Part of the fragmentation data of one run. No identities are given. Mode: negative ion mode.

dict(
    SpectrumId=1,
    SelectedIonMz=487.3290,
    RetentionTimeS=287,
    mzs=[124.013, 154.045, 119.979, 246.045, 307.143, 101.004, 126.007, 200.043, 213.091, 321.181, 381.161, 405.073, 426.132, 469.112, 61.988, 79.956, 96.007, 96.961],
    intensities=[10000, 7503, 5000, 5000, 5000, 2500, 2500, 2500, 2500, 2500, 2500, 2500, 2500, 2500, 2143, 2143, 2143, 2143]
)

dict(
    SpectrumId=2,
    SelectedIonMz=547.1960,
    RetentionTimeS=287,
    mzs=[367.101, 484.336, 124.005, 366.111, 61.988, 119.976, 126.004, 187.042, 307.079, 125.006, 169.032, 179.046, 205.045, 247.063, 277.073, 288.117, 365.960, 366.971],
    intensities=[10000, 569, 426, 426, 284, 284, 284, 284, 284, 142, 142, 142, 142, 142, 142, 142, 142, 142]
)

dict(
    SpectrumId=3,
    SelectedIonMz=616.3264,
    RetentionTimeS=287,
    mzs=[367.109, 124.008, 249.017, 298.142, 61.991, 247.069, 271.004, 484.327, 491.180, 491.940, 518.214, 536.147, 553.360, 572.266, 580.251, 586.299, 598.255, 79.956],
    intensities=[10000, 4001, 4001, 4001, 2000, 2000, 2000, 2000, 2000, 2000, 2000, 2000, 2000, 2000, 2000, 2000, 2000, 1714]
)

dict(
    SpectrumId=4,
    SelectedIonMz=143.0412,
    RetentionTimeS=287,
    mzs=[59.016, 60.995, 85.033, 124.968, 45.002, 69.037, 79.961, 81.957, 107.016],
    intensities=[10000, 2000, 2000, 2000, 1714, 1714, 1714, 1714, 1714]
)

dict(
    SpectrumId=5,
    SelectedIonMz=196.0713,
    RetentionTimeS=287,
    mzs=[83.013, 134.063, 81.033, 94.035, 68.018, 71.012, 78.034, 78.956, 81.977, 90.032, 92.049, 107.047, 109.026, 116.949, 123.043, 124.013, 135.012, 137.026],
    intensities=[10000, 10000, 5000, 5000, 4285, 4285, 4285, 4285, 4285, 4285, 4285, 4285, 4285, 4285, 4285, 4285, 4285, 4285]
)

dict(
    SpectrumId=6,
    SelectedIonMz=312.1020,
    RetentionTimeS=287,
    mzs=[124.007, 79.957, 153.066, 268.062, 59.017, 106.975, 114.058, 132.031, 136.013, 225.058, 238.048, 282.066, 61.993, 72.992, 74.026, 78.986, 89.046, 96.954],
    intensities=[10000, 452, 452, 452, 226, 226, 226, 226, 226, 226, 226, 226, 194, 194, 194, 194, 194, 194]
)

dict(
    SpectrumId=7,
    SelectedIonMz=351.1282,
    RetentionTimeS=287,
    mzs=[124.005, 189.067, 231.066, 258.106, 291.092, 59.014, 61.993, 85.009, 163.060, 184.982, 213.040, 261.081, 42.000, 88.034, 115.018, 127.036, 128.029, 145.033],
    intensities=[10000, 10000, 10000, 10000, 10000, 6667, 6667, 6667, 6667, 6667, 6667, 6667, 3333, 3333, 3333, 3333, 3333, 3333]
)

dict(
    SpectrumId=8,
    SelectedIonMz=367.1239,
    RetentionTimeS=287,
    mzs=[307.084, 247.060, 187.044, 113.022, 157.028, 85.011, 277.071, 145.033, 217.048, 71.014, 205.053, 169.030, 127.022, 115.021, 103.018, 125.023, 101.024, 143.031],
    intensities=[10000, 8360, 7026, 6971, 4939, 3846, 3752, 3644, 2731, 2703, 2171, 2105, 1692, 1444, 978, 917, 801, 779]
)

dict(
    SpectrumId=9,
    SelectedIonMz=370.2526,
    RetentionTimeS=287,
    mzs=[367.101, 307.084, 243.175, 83.050, 124.007, 187.038, 157.033, 247.069, 353.207, 113.024, 145.028, 217.052, 225.157, 277.073, 115.018, 126.002, 127.039, 205.049],
    intensities=[10000, 2203, 2167, 1912, 1912, 1912, 1530, 1530, 1530, 1148, 1148, 1148, 1148, 1148, 765, 765, 765, 765]
)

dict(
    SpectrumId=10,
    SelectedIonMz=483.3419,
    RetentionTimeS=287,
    mzs=[124.005, 126.004, 283.044, 370.233, 466.297, 61.995, 83.044, 119.971, 243.129, 244.048, 257.145, 353.204, 356.264, 79.958, 96.960, 112.075, 113.024, 125.013],
    intensities=[10000, 6664, 6664, 6664, 6664, 3332, 3332, 3332, 3332, 3332, 3332, 3332, 3332, 2856, 2856, 2856, 2856, 2856]
)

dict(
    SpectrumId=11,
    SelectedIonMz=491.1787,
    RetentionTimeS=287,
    mzs=[124.007, 119.976, 483.319, 366.108, 59.012, 79.952, 122.978, 249.024, 311.169, 112.980, 473.199, 60.989, 87.011, 119.014, 120.974, 125.028, 136.084, 152.002],
    intensities=[10000, 1515, 1174, 704, 470, 470, 470, 470, 470, 235, 235, 201, 201, 201, 201, 201, 201, 201]
)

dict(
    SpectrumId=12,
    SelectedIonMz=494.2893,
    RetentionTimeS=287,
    mzs=[124.008, 79.957, 100.001, 122.976, 346.993, 411.973, 311.174, 314.123, 366.108, 367.093, 450.069, 109.026, 111.023, 119.968, 125.009, 126.002, 127.982, 136.939],
    intensities=[10000, 603, 302, 302, 302, 302, 151, 151, 151, 151, 151, 129, 129, 129, 129, 129, 129, 129]
)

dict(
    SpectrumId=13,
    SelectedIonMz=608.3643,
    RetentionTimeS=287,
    mzs=[124.008, 483.322, 59.011, 79.956, 122.982, 125.009, 450.198, 81.949, 100.041, 126.004, 126.944, 153.984, 211.094, 217.007, 244.136, 245.083, 271.006, 281.974],
    intensities=[10000, 840, 420, 420, 210, 210, 210, 180, 180, 180, 180, 180, 180, 180, 180, 180, 180, 180]
)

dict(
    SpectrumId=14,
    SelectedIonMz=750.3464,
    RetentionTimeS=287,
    mzs=[200.045, 124.007, 507.233, 242.054, 487.248, 732.306, 122.071, 463.243, 549.268, 706.324, 129.046, 483.325, 531.245, 548.317, 608.334, 718.168, 747.947, 122.978],
    intensities=[10000, 2999, 2999, 2399, 1799, 1799, 1200, 1200, 1200, 1200, 600, 600, 600, 600, 600, 600, 600, 514]
)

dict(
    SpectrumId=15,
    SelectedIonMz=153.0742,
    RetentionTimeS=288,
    mzs=[80.039, 109.076, 59.018, 80.966, 107.055, 41.013, 41.995, 43.023, 55.019, 62.966, 68.010, 68.994, 71.010, 78.960, 107.976],
    intensities=[10000, 5137, 1284, 1284, 1284, 1101, 1101, 1101, 1101, 1101, 1101, 1101, 1101, 1101, 1101]
)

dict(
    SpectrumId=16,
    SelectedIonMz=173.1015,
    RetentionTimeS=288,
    mzs=[116.072, 136.936, 73.041, 59.018, 70.027, 98.018, 113.071, 129.103, 131.083, 137.158, 154.948],
    intensities=[10000, 10000, 3333, 2856, 2856, 2856, 2856, 2856, 2856, 2856, 2856]
)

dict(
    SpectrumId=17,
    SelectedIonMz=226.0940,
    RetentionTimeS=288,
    mzs=[110.067, 124.002, 59.017, 61.989, 79.955, 80.964, 45.993, 88.043, 89.023, 113.016, 125.993, 154.068, 57.032, 60.017, 67.031, 71.015, 73.028, 75.008],
    intensities=[10000, 10000, 6665, 6665, 6665, 6665, 3333, 3333, 3333, 3333, 3333, 3333, 2856, 2856, 2856, 2856, 2856, 2856]
)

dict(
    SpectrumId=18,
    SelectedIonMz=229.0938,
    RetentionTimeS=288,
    mzs=[141.068, 167.139, 70.028, 82.030, 85.040, 98.021, 113.034, 211.130, 42.000, 73.027, 84.040, 124.032, 167.035, 185.052, 56.049, 58.029, 60.048, 60.992],
    intensities=[10000, 10000, 6665, 6665, 6665, 6665, 6665, 6665, 3333, 3333, 3333, 3333, 3333, 3333, 2856, 2856, 2856, 2856]
)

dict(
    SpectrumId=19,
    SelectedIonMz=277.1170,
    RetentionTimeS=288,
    mzs=[75.012, 59.014, 142.054, 55.018, 58.033, 61.990, 83.015, 89.010, 140.026, 186.059, 187.040, 217.052, 235.967, 248.983, 48.976, 71.014, 85.026, 88.041],
    intensities=[10000, 6665, 6665, 3333, 3333, 3333, 3333, 3333, 3333, 3333, 3333, 3333, 3333, 3333, 2856, 2856, 2856, 2856]
)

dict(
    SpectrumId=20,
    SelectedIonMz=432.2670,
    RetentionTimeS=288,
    mzs=[61.989, 124.005, 79.935, 125.005, 154.045, 193.059, 200.035, 284.965, 307.141, 370.850, 386.870, 414.203, 44.997, 97.066, 111.022, 112.050, 122.977, 124.872],
    intensities=[10000, 2198, 440, 440, 440, 440, 440, 440, 440, 440, 440, 440, 377, 377, 377, 377, 377, 377]
)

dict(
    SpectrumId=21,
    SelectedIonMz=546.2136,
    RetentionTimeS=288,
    mzs=[366.108, 124.008, 483.322, 61.991, 171.001, 125.010, 272.011, 79.963, 270.990, 276.077, 289.148, 306.085, 398.990, 403.082, 78.960, 122.977, 125.997, 126.901],
    intensities=[10000, 7764, 7412, 2325, 1144, 763, 763, 381, 381, 381, 381, 381, 381, 381, 327, 327, 327, 327]
)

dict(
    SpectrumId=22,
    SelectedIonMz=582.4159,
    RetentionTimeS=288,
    mzs=[124.010, 119.970, 126.002, 271.001, 564.299, 572.309, 61.989, 79.958, 125.007, 125.865, 128.037, 142.056, 176.111, 185.167, 198.969, 206.010, 229.165, 242.067],
    intensities=[10000, 6665, 6665, 3333, 3333, 3333, 2855, 2855, 2855, 2855, 2855, 2855, 2855, 2855, 2855, 2855, 2855, 2855]
)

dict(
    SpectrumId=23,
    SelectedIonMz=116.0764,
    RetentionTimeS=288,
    mzs=[42.000, 59.017, 44.017, 98.028],
    intensities=[10000, 10000, 8569, 8569]
)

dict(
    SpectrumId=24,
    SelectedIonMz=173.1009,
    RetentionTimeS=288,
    mzs=[73.041, 136.936, 116.069, 41.005, 71.986, 100.074, 129.103, 42.000, 44.015, 44.997, 59.014, 67.043, 78.960, 83.001, 85.012, 109.081, 111.093, 113.991],
    intensities=[10000, 10000, 6665, 3333, 3333, 3333, 3333, 2856, 2856, 2856, 2856, 2856, 2856, 2856, 2856, 2856, 2856, 2856]
)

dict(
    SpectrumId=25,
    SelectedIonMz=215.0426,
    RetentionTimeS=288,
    mzs=[114.055, 59.014, 155.018, 197.106, 89.031, 96.956, 99.014, 112.040, 151.113, 153.096, 169.037, 171.077, 187.001],
    intensities=[10000, 6665, 3333, 3333, 2856, 2856, 2856, 2856, 2856, 2856, 2856, 2856, 2856]
)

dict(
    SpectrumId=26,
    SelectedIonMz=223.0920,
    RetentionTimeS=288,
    mzs=[59.014, 57.031, 85.033, 129.017, 74.989, 79.958, 83.017, 90.973, 97.022, 99.009, 100.013, 101.042, 145.024, 51.023, 59.964, 61.986, 71.020, 72.007],
    intensities=[10000, 5000, 5000, 5000, 2500, 2500, 2500, 2500, 2500, 2500, 2500, 2500, 2500, 2142, 2142, 2142, 2142, 2142]
)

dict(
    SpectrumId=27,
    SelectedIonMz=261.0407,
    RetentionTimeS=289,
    mzs=[96.960, 80.916, 59.011, 71.013, 89.022, 101.026, 181.069, 73.029, 79.956, 85.025, 141.003, 83.010, 111.033, 113.030, 119.031, 163.060, 233.162],
    intensities=[10000, 1305, 462, 347, 347, 347, 347, 231, 231, 231, 231, 116, 116, 116, 116, 116, 116]
)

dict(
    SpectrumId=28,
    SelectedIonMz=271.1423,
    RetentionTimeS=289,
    mzs=[124.008, 79.957, 72.993, 83.049, 42.000, 80.963, 96.961, 100.077, 106.974, 125.071, 143.074, 181.076, 199.187, 261.036],
    intensities=[10000, 1121, 565, 301, 181, 120, 120, 120, 120, 120, 120, 120, 120, 120]
)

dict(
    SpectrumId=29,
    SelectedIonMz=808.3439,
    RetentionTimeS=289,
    mzs=[124.007, 79.953, 122.971, 220.140, 257.143, 433.002, 558.957, 683.093, 748.219, 781.230, 81.961, 160.038, 211.030, 221.156, 237.119, 270.992, 273.001, 289.050],
    intensities=[10000, 318, 318, 318, 318, 318, 318, 318, 318, 318, 272, 272, 272, 272, 272, 272, 272, 272]
)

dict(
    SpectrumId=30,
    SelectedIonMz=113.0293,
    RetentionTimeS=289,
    mzs=[41.004, 55.019, 95.957, 42.000, 45.002, 79.957, 80.958, 65.997, 68.995, 81.952, 85.026],
    intensities=[10000, 10000, 10000, 5000, 5000, 5000, 5000, 4285, 4285, 4285, 4285]
)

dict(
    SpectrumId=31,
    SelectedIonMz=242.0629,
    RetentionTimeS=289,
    mzs=[61.989, 45.993],
    intensities=[10000, 115]
)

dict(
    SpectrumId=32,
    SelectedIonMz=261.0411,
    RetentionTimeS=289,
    mzs=[96.959, 61.988, 80.915, 181.067, 89.025, 59.014, 101.023, 71.018, 79.955, 163.058, 74.022, 85.028, 98.957, 119.031, 141.004, 243.011],
    intensities=[10000, 1583, 930, 640, 501, 473, 303, 242, 242, 182, 121, 121, 121, 121, 121, 121]
)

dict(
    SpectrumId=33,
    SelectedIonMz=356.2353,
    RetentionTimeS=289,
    mzs=[338.210, 116.071, 112.040, 339.190, 61.992, 211.141, 229.163, 294.215, 83.053, 86.036, 113.024, 124.005, 125.012, 127.014, 128.041, 130.076, 139.034, 158.009],
    intensities=[10000, 5452, 4090, 4090, 2726, 2726, 2726, 2726, 1363, 1363, 1363, 1363, 1363, 1363, 1363, 1363, 1363, 1363]
)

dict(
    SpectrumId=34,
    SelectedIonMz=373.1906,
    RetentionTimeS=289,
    mzs=[145.065, 124.004, 127.055, 197.091, 91.023, 257.157, 343.174, 59.018, 126.020, 128.041, 137.071, 182.139, 226.120, 299.179, 74.025, 109.041, 138.056, 153.103],
    intensities=[10000, 7998, 7998, 7998, 6001, 6001, 6001, 3999, 3999, 3999, 3999, 3999, 3999, 3999, 2000, 2000, 2000, 2000]
)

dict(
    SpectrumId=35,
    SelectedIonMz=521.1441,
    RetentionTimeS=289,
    mzs=[96.960, 124.007, 270.999, 483.307, 79.952, 127.045, 145.065, 341.183, 395.998, 433.149, 477.124, 503.086, 89.023, 119.973, 126.001, 138.050, 170.060, 178.017],
    intensities=[10000, 5699, 4747, 1015, 507, 507, 507, 507, 507, 507, 507, 507, 435, 435, 435, 435, 435, 435]
)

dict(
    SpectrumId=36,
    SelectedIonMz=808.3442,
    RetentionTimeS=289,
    mzs=[124.005, 521.117, 96.954, 122.981, 79.960, 271.002, 514.096, 683.322, 687.936, 781.392, 790.375, 119.978, 124.973, 243.129, 280.061, 285.148, 285.967, 287.971],
    intensities=[10000, 1304, 372, 372, 186, 186, 186, 186, 186, 186, 186, 160, 160, 160, 160, 160, 160, 160]
)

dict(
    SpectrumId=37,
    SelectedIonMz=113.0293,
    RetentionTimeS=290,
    mzs=[41.004, 45.002, 55.024, 68.994, 79.959, 95.959, 42.000, 43.018, 57.001, 71.016, 84.021, 85.039],
    intensities=[10000, 5000, 5000, 5000, 5000, 5000, 4285, 4285, 4285, 4285, 4285, 4285]
)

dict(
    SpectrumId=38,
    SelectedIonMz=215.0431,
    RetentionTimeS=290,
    mzs=[114.058, 59.014, 83.051, 42.000, 155.025, 85.029, 88.041, 89.023, 96.042, 96.957, 98.007, 100.077, 111.008, 113.027, 114.980, 125.036, 137.074, 171.040],
    intensities=[10000, 6665, 6665, 3333, 3333, 2856, 2856, 2856, 2856, 2856, 2856, 2856, 2856, 2856, 2856, 2856, 2856, 2856]
)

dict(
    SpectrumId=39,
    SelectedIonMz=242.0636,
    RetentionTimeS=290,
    mzs=[61.989],
    intensities=[10000]
)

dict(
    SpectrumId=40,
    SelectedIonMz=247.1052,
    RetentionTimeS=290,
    mzs=[116.074, 128.037, 59.014, 61.989, 74.025, 87.057, 98.059, 42.001, 99.059, 112.009, 125.012, 126.062, 129.070, 173.049, 243.123, 61.019, 72.993, 80.963],
    intensities=[10000, 10000, 6665, 6665, 6665, 6665, 6665, 3333, 3333, 3333, 3333, 3333, 3333, 3333, 3333, 2856, 2856, 2856]
)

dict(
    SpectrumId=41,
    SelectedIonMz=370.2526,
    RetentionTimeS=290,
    mzs=[367.106, 307.080, 247.061, 113.027, 157.030, 124.005, 187.042, 243.171, 126.004, 127.019, 217.050, 277.078, 83.051, 145.031, 224.178, 353.220, 85.012, 89.023],
    intensities=[10000, 2968, 2571, 2455, 2119, 2064, 1905, 1597, 1156, 1156, 1156, 1156, 925, 925, 694, 694, 462, 462]
)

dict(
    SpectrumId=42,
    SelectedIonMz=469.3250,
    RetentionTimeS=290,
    mzs=[342.240, 389.071, 116.071, 111.019, 124.008, 452.288, 83.045, 127.049, 145.060, 187.044, 226.112, 281.158, 338.148, 353.204, 407.266, 300.216, 304.129, 304.970],
    intensities=[10000, 10000, 7500, 5000, 5000, 5000, 2500, 2500, 2500, 2500, 2500, 2500, 2500, 2500, 2500, 2142, 2142, 2142]
)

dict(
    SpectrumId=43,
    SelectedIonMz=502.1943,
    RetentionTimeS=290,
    mzs=[124.008, 469.304, 61.988, 79.956, 202.032, 245.121, 271.018, 278.045, 322.073, 360.035, 442.248, 469.145, 472.210, 81.044, 115.004, 123.852, 125.161, 127.083],
    intensities=[10000, 1689, 749, 374, 187, 187, 187, 187, 187, 187, 187, 187, 187, 161, 161, 161, 161, 161]
)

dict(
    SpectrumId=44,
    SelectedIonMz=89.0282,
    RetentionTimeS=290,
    mzs=[41.006, 43.023, 59.017],
    intensities=[10000, 4285, 4285]
)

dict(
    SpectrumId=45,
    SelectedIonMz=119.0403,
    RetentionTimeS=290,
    mzs=[59.014],
    intensities=[10000]
)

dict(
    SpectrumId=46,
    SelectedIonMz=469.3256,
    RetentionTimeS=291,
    mzs=[356.216, 116.075, 342.248, 352.225, 452.278, 225.153, 389.090, 83.053, 124.011, 127.037, 200.045, 224.174, 291.008, 294.212, 320.177, 451.293, 42.003, 173.094],
    intensities=[10000, 5998, 5998, 5998, 5998, 3999, 3999, 1999, 1999, 1999, 1999, 1999, 1999, 1999, 1999, 1999, 1714, 1714]
)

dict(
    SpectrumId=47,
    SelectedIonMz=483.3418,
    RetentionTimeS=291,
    mzs=[469.306, 356.248, 61.991, 124.010, 125.010, 73.029, 87.014, 111.007, 126.008, 127.041, 130.089, 210.988, 224.180, 225.162, 229.137, 243.175, 245.116, 303.110],
    intensities=[10000, 4191, 2095, 2095, 2095, 1048, 1048, 1048, 1048, 1048, 1048, 1048, 1048, 1048, 1048, 1048, 1048, 1048]
)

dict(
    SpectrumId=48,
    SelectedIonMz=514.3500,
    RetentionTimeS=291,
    mzs=[61.988, 367.101, 483.316, 452.332, 124.007, 200.051, 154.047, 199.039, 307.087, 334.087],
    intensities=[10000, 1230, 383, 244, 183, 183, 122, 122, 122, 122]
)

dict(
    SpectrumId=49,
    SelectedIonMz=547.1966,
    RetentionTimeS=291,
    mzs=[367.103, 307.077, 366.111],
    intensities=[10000, 182, 139]
)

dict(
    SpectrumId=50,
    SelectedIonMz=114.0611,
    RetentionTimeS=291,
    mzs=[68.051, 40.023, 42.036, 44.018, 81.950, 112.040],
    intensities=[10000, 8570, 8570, 8570, 8570, 8570]
)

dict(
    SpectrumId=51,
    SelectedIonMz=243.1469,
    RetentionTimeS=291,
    mzs=[61.989, 116.072, 83.049, 42.000, 59.012, 181.133, 62.984, 98.056, 125.072, 126.059, 40.020, 45.994, 81.033, 113.022, 41.002, 80.050, 82.066, 108.049],
    intensities=[10000, 5864, 1400, 926, 486, 412, 381, 255, 255, 255, 191, 191, 191, 191, 128, 128, 128, 128]
)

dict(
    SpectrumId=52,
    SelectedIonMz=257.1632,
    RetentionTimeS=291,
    mzs=[130.087, 83.050, 41.999, 195.150, 81.034, 116.072, 126.059, 82.067, 100.076, 108.045, 114.054, 58.029, 59.016, 61.990, 80.051, 86.061, 96.954, 112.077],
    intensities=[10000, 6675, 2037, 2030, 1442, 569, 569, 426, 426, 426, 426, 284, 284, 284, 284, 284, 284, 284]
)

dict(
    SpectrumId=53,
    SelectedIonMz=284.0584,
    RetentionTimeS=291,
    mzs=[136.007, 182.010, 138.022, 224.024, 79.956, 124.010, 80.964, 108.995, 83.048, 103.979, 106.981, 114.054, 126.005, 130.094, 150.017, 162.023, 164.000, 206.014],
    intensities=[10000, 6250, 3877, 3586, 3191, 2793, 1736, 1736, 694, 694, 694, 694, 694, 694, 694, 694, 694, 694]
)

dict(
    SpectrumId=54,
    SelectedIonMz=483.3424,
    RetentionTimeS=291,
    mzs=[367.103, 307.084, 113.022, 157.030, 187.046, 217.056, 247.058, 205.053, 277.071, 145.028, 71.013, 115.022, 169.028, 85.007, 124.007, 125.020, 127.018, 143.041],
    intensities=[10000, 4944, 2542, 2504, 2322, 2159, 1751, 1186, 1186, 949, 712, 712, 712, 475, 475, 475, 475, 475]
)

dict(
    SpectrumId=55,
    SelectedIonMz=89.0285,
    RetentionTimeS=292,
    mzs=[41.005, 43.019],
    intensities=[10000, 5000]
)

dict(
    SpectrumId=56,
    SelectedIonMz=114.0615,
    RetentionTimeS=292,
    mzs=[45.000, 86.026, 112.041, 40.018, 68.047, 81.955, 43.021, 46.001, 79.955, 96.049],
    intensities=[10000, 10000, 10000, 5000, 5000, 5000, 4284, 4284, 4284, 4284]
)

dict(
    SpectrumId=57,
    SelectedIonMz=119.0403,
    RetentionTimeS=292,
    mzs=[59.014],
    intensities=[10000]
)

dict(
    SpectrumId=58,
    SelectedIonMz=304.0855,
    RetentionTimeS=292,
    mzs=[124.007, 79.957],
    intensities=[10000, 583]
)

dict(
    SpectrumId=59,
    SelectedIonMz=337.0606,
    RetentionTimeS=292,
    mzs=[111.019, 78.960, 124.007, 152.995, 41.998, 164.036, 164.995, 79.960, 294.034, 207.012, 59.015, 176.998, 225.025, 85.029, 110.023, 113.028, 157.017, 70.030],
    intensities=[10000, 5688, 5576, 2678, 927, 870, 773, 707, 668, 468, 438, 337, 269, 202, 202, 202, 202, 135]
)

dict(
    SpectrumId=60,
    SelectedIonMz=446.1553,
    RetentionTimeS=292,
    mzs=[210.043, 414.112, 111.017, 80.967, 124.008, 178.019, 59.016, 61.985, 78.960, 79.958, 152.999, 164.036, 190.017, 208.038, 337.053, 396.093, 428.118, 85.026],
    intensities=[10000, 1227, 1097, 663, 663, 663, 331, 331, 331, 331, 331, 331, 331, 331, 331, 331, 331, 166]
)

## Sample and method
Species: Haliotis discus hannai
Acquired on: ABI Sciex 5600 TripleTOF
Preparation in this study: Hepatopancreas of three pooled abalones ground in liquid nitrogen, extracted with methanol:acetonitrile:water 2:2:1, dried and reconstituted; HILIC UHPLC (BEH Amide) on TripleTOF 6600, positive and negative mode.
Method: negative ion mode, HILIC
Material: hepatopancreas
Acclimation: 30 °C for 62 days
Treatment: 31 °C acute heat for 3 hours
Sample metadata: heat exposure: group H exposure to 31°C for 3hours
Study: Metabolomics Adaptation of Juvenile Pacific Abalone Haliotis discus hannai to Heat Stress
Accession: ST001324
